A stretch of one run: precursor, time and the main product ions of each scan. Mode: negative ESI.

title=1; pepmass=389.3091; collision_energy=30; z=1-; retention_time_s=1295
mass/charge	rel_int
59.0138	1000

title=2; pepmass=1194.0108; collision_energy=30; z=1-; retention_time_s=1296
mass/charge	rel_int
134.3129	64
187.7063	72
210.3962	63
255.2324	1000
505.4031	75

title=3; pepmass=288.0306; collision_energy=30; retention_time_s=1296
mass/charge	rel_int
59.0139	1000
185.9625	28
203.9731	145
227.9732	163
228.9806	45

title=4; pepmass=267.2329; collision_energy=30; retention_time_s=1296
mass/charge	rel_int
98.9562	88
142.9927	85
147.0718	84
267.2327	1000

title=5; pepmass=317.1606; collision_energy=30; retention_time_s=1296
mass/charge	rel_int
59.0138	1000
92.0230	322
156.8652	386

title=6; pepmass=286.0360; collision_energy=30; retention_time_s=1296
mass/charge	rel_int
59.0139	1000
201.9787	100

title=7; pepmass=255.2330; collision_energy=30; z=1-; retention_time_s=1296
mass/charge	rel_int
255.1619	7
255.2046	27
255.2331	1000
255.2871	5
255.3035	7

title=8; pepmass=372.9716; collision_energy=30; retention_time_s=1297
mass/charge	rel_int
59.0140	250
61.9883	1000
143.9921	264
365.3942	107

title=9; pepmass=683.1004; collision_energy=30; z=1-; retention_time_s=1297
mass/charge	rel_int
79.5079	835
80.0857	735
101.2666	734
103.7331	801
450.9349	764
596.7741	1000

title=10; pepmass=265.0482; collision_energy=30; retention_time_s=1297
mass/charge	rel_int
93.0944	147
121.0296	1000
179.8372	130

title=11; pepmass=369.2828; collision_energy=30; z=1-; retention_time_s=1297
mass/charge	rel_int
59.0139	304
99.0088	314
165.9255	146
369.2834	1000

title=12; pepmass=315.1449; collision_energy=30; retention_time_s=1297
mass/charge	rel_int
59.0139	1000
61.9884	820
255.2330	595

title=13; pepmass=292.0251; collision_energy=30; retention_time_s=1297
mass/charge	rel_int
59.0139	283
61.9882	1000
138.0463	96
193.1601	214
248.2036	427

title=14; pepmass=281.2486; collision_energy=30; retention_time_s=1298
mass/charge	rel_int
116.9724	7
281.2487	1000

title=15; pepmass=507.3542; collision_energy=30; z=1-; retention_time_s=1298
mass/charge	rel_int
59.0136	1000
76.3131	181
209.6267	194
420.0172	229
447.3370	281

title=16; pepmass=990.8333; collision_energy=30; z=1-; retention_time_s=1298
mass/charge	rel_int
372.6712	888
535.6260	893
731.3969	843
739.9123	1000

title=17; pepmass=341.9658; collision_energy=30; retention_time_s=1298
mass/charge	rel_int
61.9882	232
68.9958	228
112.9858	1000
288.1382	87

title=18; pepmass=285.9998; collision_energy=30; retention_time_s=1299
mass/charge	rel_int
54.9777	67
59.0138	1000
225.9786	99

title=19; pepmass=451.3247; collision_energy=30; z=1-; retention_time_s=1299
mass/charge	rel_int
63.1133	98
68.8358	104
73.8120	112
91.0391	123
121.0294	1000
243.3991	131
246.5520	128
256.4791	121

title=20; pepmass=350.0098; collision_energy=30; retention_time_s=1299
mass/charge	rel_int
59.0138	545
59.0742	152
82.2719	139
95.5340	155
95.5427	125
121.0295	1000

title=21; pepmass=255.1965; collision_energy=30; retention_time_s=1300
mass/charge	rel_int
255.2048	26
255.2330	1000

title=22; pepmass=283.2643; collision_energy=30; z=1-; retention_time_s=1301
mass/charge	rel_int
283.1837	6
283.1982	6
283.2644	1000
283.3289	5
283.3468	7

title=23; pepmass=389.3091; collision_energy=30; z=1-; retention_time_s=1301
mass/charge	rel_int
59.0139	1000

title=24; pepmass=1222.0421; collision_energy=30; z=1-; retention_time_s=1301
mass/charge	rel_int
162.7969	46
181.1227	45
210.0088	46
255.2330	1000
255.2646	68
283.2635	308
508.0308	43
528.4648	43
594.9154	43

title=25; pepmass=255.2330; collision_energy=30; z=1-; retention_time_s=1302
mass/charge	rel_int
255.1619	8
255.2045	27
255.2331	1000
255.2877	6
255.3033	6

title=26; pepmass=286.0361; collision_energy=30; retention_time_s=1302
mass/charge	rel_int
59.0139	1000
66.9437	73
205.1127	80
225.9789	154
226.9201	84

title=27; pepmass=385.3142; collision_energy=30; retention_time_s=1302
mass/charge	rel_int
55.6016	685
86.1757	695
91.7495	551
105.5833	622
105.8259	646
123.0375	677
369.2841	1000

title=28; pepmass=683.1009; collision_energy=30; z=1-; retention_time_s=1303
mass/charge	rel_int
183.9720	852
214.3562	897
533.4641	1000

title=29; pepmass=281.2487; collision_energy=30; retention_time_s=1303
mass/charge	rel_int
116.9725	13
281.2488	1000

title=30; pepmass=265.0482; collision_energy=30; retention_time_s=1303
mass/charge	rel_int
57.0059	131
121.0292	1000
261.8442	137

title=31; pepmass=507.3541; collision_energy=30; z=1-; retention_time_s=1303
mass/charge	rel_int
59.0138	1000
131.7399	218
137.6882	252
339.8059	248
483.3070	225

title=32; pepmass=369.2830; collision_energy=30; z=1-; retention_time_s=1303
mass/charge	rel_int
59.0140	233
60.0809	151
99.0086	327
141.0169	192
142.9846	147
369.2843	1000

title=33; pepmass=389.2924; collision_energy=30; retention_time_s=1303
mass/charge	rel_int
59.0139	1000

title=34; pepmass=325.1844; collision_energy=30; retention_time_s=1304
mass/charge	rel_int
114.0666	837
123.1401	782
149.1707	853
226.1310	826
267.0471	1000

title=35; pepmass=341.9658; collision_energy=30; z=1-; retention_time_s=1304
mass/charge	rel_int
54.9436	73
61.9883	166
68.9956	123
100.0317	71
112.9855	1000
137.9088	72
154.9211	66

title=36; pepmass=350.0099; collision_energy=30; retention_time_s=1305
mass/charge	rel_int
59.0140	259
121.0294	1000
192.1638	154
199.8646	150

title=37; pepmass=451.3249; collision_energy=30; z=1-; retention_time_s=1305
mass/charge	rel_int
59.0141	89
121.0295	1000
139.1077	90
254.8649	85

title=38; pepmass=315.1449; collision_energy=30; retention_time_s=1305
mass/charge	rel_int
59.0138	1000
186.9339	639
188.9599	641
309.0586	629

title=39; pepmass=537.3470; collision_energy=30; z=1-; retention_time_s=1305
mass/charge	rel_int
59.0140	546
61.9886	352
66.0010	320
195.1960	389
342.1743	382
477.3290	1000

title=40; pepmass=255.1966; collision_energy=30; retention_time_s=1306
mass/charge	rel_int
255.1619	7
255.2043	27
255.2330	1000
255.2871	6
255.3032	6

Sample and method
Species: Caenorhabditis elegans
Mass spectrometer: Thermo Orbitrap ID-X Tribrid
Sample: material: whole worms (day 1 adults); method: negative mode lipidomics, C18; time: day 1 adult; medium: NGM plates with OP50, 51 mM NaCl; genotype: osm-8(dr170) mutant; sample source: C.Elegans tissue
Data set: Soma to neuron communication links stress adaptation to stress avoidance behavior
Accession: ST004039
